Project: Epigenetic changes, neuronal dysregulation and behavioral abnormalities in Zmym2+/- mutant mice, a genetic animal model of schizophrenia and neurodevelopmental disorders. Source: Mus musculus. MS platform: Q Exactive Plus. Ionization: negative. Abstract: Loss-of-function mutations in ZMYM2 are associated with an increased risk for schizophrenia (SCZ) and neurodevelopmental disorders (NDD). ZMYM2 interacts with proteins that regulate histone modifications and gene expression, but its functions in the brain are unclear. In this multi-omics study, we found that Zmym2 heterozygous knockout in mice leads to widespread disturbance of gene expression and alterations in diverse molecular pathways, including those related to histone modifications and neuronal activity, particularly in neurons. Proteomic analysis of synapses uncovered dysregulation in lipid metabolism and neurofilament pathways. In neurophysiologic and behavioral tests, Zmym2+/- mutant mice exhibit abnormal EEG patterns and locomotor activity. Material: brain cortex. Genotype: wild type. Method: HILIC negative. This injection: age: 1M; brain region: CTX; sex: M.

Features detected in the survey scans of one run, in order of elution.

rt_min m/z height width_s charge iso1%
1.07 286.226 2.5e5 4 - -
1.07 296.260 1.3e5 5 - -
1.07 123.057 2.9e5 19 - -
1.07 303.234 7.3e5 5 1 22
1.07 564.538 3.4e5 10 - -
1.07 235.122 1.5e5 8 1 15
1.08 155.010 1.0e6 27 - -
1.08 285.223 9.9e5 5 - -
1.08 90.986 9.2e5 9 - -
1.08 562.522 5.5e5 10 - -
1.08 281.249 2.9e5 19 1 19
1.08 119.017 7.9e5 31 1 4
1.08 177.040 6.2e5 60 1 8
1.09 625.563 2.5e5 8 - -
1.09 73.030 2.5e5 2 - -
1.09 134.000 2.3e5 58 - -
1.09 565.541 1.5e5 7 - -
1.09 294.180 1.4e5 13 - -
1.09 236.106 3.0e5 14 - -
1.10 143.072 1.4e5 11 - -
1.11 293.176 6.9e5 14 - -
1.11 242.177 3.9e5 16 1 13
1.11 130.087 1.5e5 21 - -
1.11 155.072 2.6e5 12 - -
1.11 97.066 1.6e5 11 - -
1.11 176.043 9.6e5 57 1 16
1.11 113.061 2.4e5 12 - -
1.11 329.161 1.5e5 9 - -
1.12 221.155 3.9e5 11 - -
1.12 99.045 2.9e5 13 - -
1.12 433.297 1.9e5 14 1 20
1.12 241.109 1.8e5 10 - -
1.12 193.054 4.7e5 56 - -
1.12 405.229 4.2e5 9 - -
1.12 201.077 1.4e5 11 - -
1.13 174.059 1.6e5 16 - -
1.13 139.077 1.4e5 13 - -
1.13 301.167 1.4e5 10 - -
1.13 271.119 2.2e5 10 - -
1.13 185.082 1.6e5 10 - -
1.14 97.988 9.3e5 10 - -
1.14 317.161 1.6e5 9 - -
1.15 95.997 3.5e5 9 - -
1.15 73.030 3.1e5 6 - -
1.15 208.069 2.3e5 53 - -
1.15 345.208 1.4e5 9 1 35
1.15 137.061 1.3e5 12 - -
1.16 129.061 9.1e5 1 - -
1.17 217.109 1.5e5 11 - -
1.18 89.024 6.4e5 42 - -
1.18 130.064 2.9e5 1 - -
1.19 144.046 3.6e5 10 - -
1.19 127.004 2.5e5 2 - -
1.20 97.988 8.4e5 4 - -
1.20 98.025 1.3e5 27 - -
1.21 75.009 2.1e5 3 - -
1.21 129.020 1.4e6 2 - -
1.21 115.004 1.3e6 3 - -
1.21 125.036 2.0e5 3 - -
1.22 89.024 6.5e5 1 - -
1.23 130.064 9.4e5 2 - -
1.23 87.009 7.9e5 14 1 4
1.23 95.997 3.4e5 7 - -
1.24 75.009 2.7e5 2 - -
1.24 111.009 6.6e5 3 - -
1.25 99.009 1.1e6 4 - -
1.25 133.051 1.6e5 14 - -
1.25 130.064 1.1e6 2 - -
1.25 112.052 7.2e5 3 - -
1.26 73.030 3.6e5 5 - -
1.26 100.934 2.7e5 3 - -
1.26 89.024 7.0e5 2 - -
1.26 125.036 2.8e5 3 - -
1.27 129.056 1.6e5 4 - -
1.27 130.064 1.3e6 1 1 8
1.27 71.014 9.4e5 5 - -
1.27 117.019 1.3e5 15 - -
1.28 128.055 8.3e5 5 - -
1.28 127.004 4.4e5 14 1 7
1.28 73.030 4.1e5 4 - -
1.28 123.012 2.6e5 4 - -
1.28 121.041 1.5e5 15 - -
1.28 112.052 9.3e5 2 - -
1.28 125.036 3.0e5 3 - -
1.29 111.009 8.8e5 4 - -
1.29 89.024 8.2e5 2 - -
1.29 94.981 4.9e5 1 - -
1.29 101.024 4.5e5 5 - -
1.29 75.009 3.7e5 3 - -
1.29 173.009 3.6e5 15 1 9
1.29 143.035 2.1e5 12 - -
1.29 175.025 1.3e5 17 - -
1.29 115.004 1.5e6 12 - -
1.29 111.020 1.5e6 1 - -
1.29 71.014 9.2e5 1 - -
1.29 97.988 9.1e5 3 - -
1.29 128.055 8.7e5 1 1 18
1.29 83.014 6.7e5 15 1 5
1.30 241.083 1.0e6 15 1 13
1.30 95.997 3.0e5 7 - -
